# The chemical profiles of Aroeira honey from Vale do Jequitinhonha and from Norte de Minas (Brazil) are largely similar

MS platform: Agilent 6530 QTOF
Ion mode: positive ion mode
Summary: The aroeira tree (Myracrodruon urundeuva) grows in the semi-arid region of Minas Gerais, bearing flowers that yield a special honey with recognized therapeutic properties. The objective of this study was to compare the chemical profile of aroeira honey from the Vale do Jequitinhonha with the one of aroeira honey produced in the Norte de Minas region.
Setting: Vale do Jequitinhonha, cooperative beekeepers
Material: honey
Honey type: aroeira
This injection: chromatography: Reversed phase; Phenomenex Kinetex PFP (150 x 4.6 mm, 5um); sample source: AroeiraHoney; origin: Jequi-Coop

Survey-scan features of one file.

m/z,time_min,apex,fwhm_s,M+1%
170.995,10.16,9.2e2,6,-
459.280,10.17,2.4e3,4,-
425.174,10.17,1.6e3,4,-
265.023,10.17,1.3e3,5,-
232.031,10.17,1.2e3,4,-
124.962,10.17,1.0e3,6,-
476.304,10.18,1.8e3,5,-
308.111,10.18,1.5e3,8,-
126.966,10.18,1.2e3,9,-
152.904,10.18,9.7e2,27,-
262.108,10.19,1.2e3,10,-
211.029,10.20,2.0e3,4,-
180.103,10.20,1.6e3,5,-
307.111,10.20,9.4e2,12,-
455.181,10.21,3.2e3,4,29
134.061,10.21,1.7e3,5,-
149.062,10.21,1.4e3,5,-
127.039,10.21,1.1e3,9,-
388.131,10.21,1.1e3,19,-
273.093,10.21,9.3e2,8,-
227.110,10.22,2.6e3,10,-
348.107,10.22,2.4e3,30,-
201.122,10.22,1.3e3,24,-
200.106,10.22,1.1e3,4,-
217.106,10.22,1.0e3,7,-
261.127,10.22,1.4e3,6,-
265.022,10.22,1.1e3,3,-
365.110,10.22,1.1e3,4,-
213.072,10.22,9.9e2,5,-
495.243,10.23,1.4e3,4,-
110.068,10.23,1.1e3,6,-
209.154,10.24,1.7e3,3,-
125.098,10.24,1.2e3,4,-
367.131,10.24,1.2e3,4,-
353.148,10.24,1.1e3,4,-
111.090,10.24,1.0e3,8,-
259.150,10.25,1.5e3,12,-
321.095,10.25,1.2e3,4,-
317.117,10.26,1.9e3,5,-
181.085,10.26,1.7e3,5,-
261.122,10.26,1.3e3,4,-
241.101,10.26,1.1e3,5,-
133.928,10.27,1.9e3,12,-
141.128,10.27,1.3e3,4,-
126.968,10.27,1.2e3,9,-
420.156,10.27,3.9e3,4,-
273.101,10.27,2.8e3,6,-
445.795,10.27,2.0e3,3,35
279.159,10.27,1.4e3,22,-
153.130,10.28,2.1e3,7,-
179.071,10.28,1.4e3,9,-
441.297,10.28,9.5e2,17,-
297.097,10.29,1.5e3,4,-
303.142,10.29,1.0e3,4,-
135.044,10.30,3.4e3,9,-
135.117,10.30,1.6e3,6,-
159.068,10.30,1.6e3,6,-
329.172,10.30,1.6e3,22,-
338.091,10.30,1.5e3,6,-
158.060,10.31,3.1e3,5,-
127.040,10.31,1.3e3,9,-
179.066,10.31,9.6e2,7,-
165.127,10.32,3.0e3,3,-
119.086,10.32,2.6e3,4,-
439.187,10.32,2.2e3,5,-
161.132,10.32,2.1e3,3,-
394.172,10.32,1.2e3,6,-
137.097,10.32,1.1e3,7,-
293.127,10.32,1.0e3,5,-
133.101,10.32,9.9e2,9,-
475.209,10.32,9.6e2,4,-
305.158,10.32,9.3e2,8,-
118.917,10.32,2.7e3,3,-
189.128,10.32,2.6e3,4,-
121.100,10.32,2.3e3,6,-
105.069,10.32,2.1e3,5,-
147.116,10.32,1.9e3,4,-
309.099,10.32,1.7e3,4,-
399.226,10.32,1.1e3,5,-
245.098,10.32,9.8e2,8,-
162.114,10.32,9.7e2,11,-
160.076,10.32,9.7e2,11,-
197.073,10.32,9.4e2,4,-
317.122,10.33,1.5e3,8,-
416.248,10.33,1.5e3,4,-
308.114,10.34,1.5e3,8,-
109.075,10.34,1.2e3,16,-
262.107,10.34,1.2e3,7,-
289.086,10.34,1.0e3,5,-
353.300,10.34,9.7e2,12,-
270.114,10.36,2.4e3,5,-
335.098,10.36,2.0e3,8,-
378.092,10.36,1.8e3,4,-
265.025,10.36,1.5e3,10,-
372.076,10.36,1.4e3,4,-
258.112,10.37,1.8e3,4,-
325.120,10.37,1.2e3,6,-
137.058,10.37,9.9e2,6,-
267.115,10.37,9.8e2,9,-
271.115,10.37,9.4e2,5,-
289.127,10.38,1.8e3,5,-
367.127,10.38,1.8e3,4,-
367.064,10.38,1.4e3,8,-
213.102,10.39,4.0e3,4,22
118.919,10.39,3.2e3,18,-
195.092,10.39,2.4e3,5,-
261.126,10.39,1.6e3,8,-
297.238,10.39,1.4e3,9,-
111.090,10.39,1.2e3,4,-
361.140,10.39,1.1e3,4,-
446.797,10.39,9.9e2,4,-
283.110,10.40,1.7e3,6,-
301.192,10.40,1.4e3,4,-
245.080,10.40,1.2e3,3,-
303.150,10.40,1.2e3,5,-
179.068,10.40,1.1e3,3,-
265.021,10.41,1.3e3,3,-
109.066,10.41,1.2e3,4,-
289.124,10.41,1.0e3,3,-
265.102,10.41,1.0e3,9,-
307.108,10.41,9.7e2,5,-
141.958,10.43,1.4e3,31,-
150.103,10.43,1.0e3,5,-
137.097,10.43,9.2e2,3,-
140.959,10.43,1.1e3,13,-
207.099,10.44,1.9e3,5,-
266.117,10.44,1.6e3,2,-
333.150,10.45,2.1e3,4,-
185.072,10.45,1.9e3,5,-
309.100,10.45,1.4e3,7,-
147.117,10.45,1.2e3,9,-
520.333,10.46,1.6e3,4,-
321.095,10.46,1.5e3,6,-
235.027,10.46,1.1e3,9,-
183.092,10.47,2.9e3,8,-
240.944,10.47,2.3e3,4,-
351.169,10.47,1.9e3,7,-
229.016,10.47,1.7e3,6,-
219.060,10.47,1.7e3,9,-
365.099,10.47,1.6e3,6,-
503.306,10.47,1.4e3,4,-
170.997,10.47,1.0e3,3,-
350.104,10.47,9.6e2,9,-
123.117,10.48,3.2e3,6,-
195.033,10.48,2.7e3,7,-
124.991,10.48,1.5e3,8,-
407.225,10.48,1.4e3,4,-
139.006,10.48,1.2e3,14,-
349.184,10.48,1.1e3,3,-
144.101,10.48,9.7e2,11,-
204.982,10.48,9.6e2,6,-
189.127,10.49,3.2e3,8,-
387.131,10.49,1.6e3,3,-
328.142,10.49,1.2e3,4,-
473.827,10.49,1.0e3,16,-
312.166,10.49,1.9e3,6,-
371.155,10.49,1.8e3,3,-
287.110,10.49,1.7e3,12,-
293.098,10.49,1.7e3,4,-
109.071,10.49,1.5e3,8,-
158.153,10.49,1.4e3,34,-
277.145,10.49,1.0e3,4,-
263.127,10.50,3.0e3,4,-
139.075,10.50,1.3e3,11,-
303.179,10.50,1.3e3,4,-
441.298,10.50,1.1e3,12,-
273.097,10.50,1.1e3,10,-
197.071,10.51,2.1e3,6,-
393.111,10.51,1.6e3,6,-
211.006,10.51,1.4e3,7,-
200.060,10.52,3.1e3,11,-
138.090,10.52,2.6e3,7,-
184.083,10.52,1.2e3,11,-
167.061,10.52,1.0e3,8,-
132.101,10.52,9.8e2,6,-
539.266,10.53,1.5e3,4,-
125.097,10.53,1.1e3,10,-
289.151,10.53,1.1e3,3,-
306.180,10.53,1.1e3,5,-
210.118,10.53,9.5e2,3,-
197.049,10.54,2.3e3,4,-
287.114,10.54,1.3e3,5,-
287.148,10.54,9.7e2,12,-
209.154,10.54,2.5e3,6,-
374.200,10.54,1.7e3,5,-
215.126,10.54,1.4e3,18,-
135.116,10.54,9.4e2,4,-
377.217,10.55,1.3e3,5,-
309.122,10.55,1.1e3,2,-
355.128,10.56,1.8e3,5,-
261.126,10.56,1.6e3,11,-
249.149,10.56,1.6e3,4,-
365.113,10.56,1.2e3,8,-
311.109,10.56,9.3e2,5,-
197.049,10.57,3.3e3,5,-
318.159,10.57,1.2e3,7,-
151.112,10.57,1.1e3,5,-
131.086,10.57,1.1e3,8,-
305.159,10.57,1.0e3,5,-
376.129,10.57,9.2e2,8,-
